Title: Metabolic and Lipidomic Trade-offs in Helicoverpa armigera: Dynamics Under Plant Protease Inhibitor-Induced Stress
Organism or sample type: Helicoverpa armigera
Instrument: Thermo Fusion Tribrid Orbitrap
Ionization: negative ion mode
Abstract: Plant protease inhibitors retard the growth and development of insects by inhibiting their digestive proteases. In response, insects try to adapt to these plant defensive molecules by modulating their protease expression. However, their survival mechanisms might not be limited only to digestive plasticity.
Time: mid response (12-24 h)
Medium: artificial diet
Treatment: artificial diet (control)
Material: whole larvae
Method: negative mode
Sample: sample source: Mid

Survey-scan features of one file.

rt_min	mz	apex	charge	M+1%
8.86	537.3589	1.0e4	-	-
8.86	596.8403	8.1e3	-	-
8.89	773.5313	5.4e4	-	-
8.89	539.3416	4.0e4	1	42
8.89	739.5122	2.7e4	-	-
8.89	619.4221	1.8e4	-	-
8.89	842.5224	1.6e4	-	-
8.89	590.9028	1.5e4	-	-
8.89	910.5092	1.4e4	-	-
8.89	775.3866	1.3e4	-	-
8.89	978.4971	1.0e4	-	-
8.89	887.4633	1.0e4	-	-
8.89	669.4956	8.8e3	-	-
8.89	632.9245	8.4e3	-	-
8.92	707.3993	5.8e4	1	37
8.92	707.5488	3.9e4	-	-
8.92	780.4827	3.7e4	1	44
8.92	656.4021	2.9e4	1	34
8.92	806.4950	8.8e3	-	-
8.92	489.3013	8.4e3	-	-
8.95	1025.4537	6.2e4	1	60
8.95	1093.4411	5.0e4	1	56
8.95	1161.4287	4.0e4	1	59
8.95	743.4755	3.5e4	1	52
8.95	721.4935	3.3e4	1	51
8.95	1015.4254	2.2e4	1	58
8.95	1083.4125	1.9e4	1	41
8.95	963.5838	1.2e4	-	-
8.98	738.5086	6.8e4	-	-
8.98	879.4506	2.7e4	1	55
8.98	569.4801	1.4e4	1	56
8.98	555.3161	8.5e3	-	-
9.01	767.4875	3.2e4	1	42
9.01	811.4632	2.9e4	1	62
9.01	495.4059	2.8e4	1	34
9.01	505.3328	2.7e4	1	27
9.01	776.5459	1.5e4	-	-
9.01	1151.4005	1.3e4	1	64
9.01	753.3893	9.6e3	-	-
9.01	603.4399	8.3e3	-	-
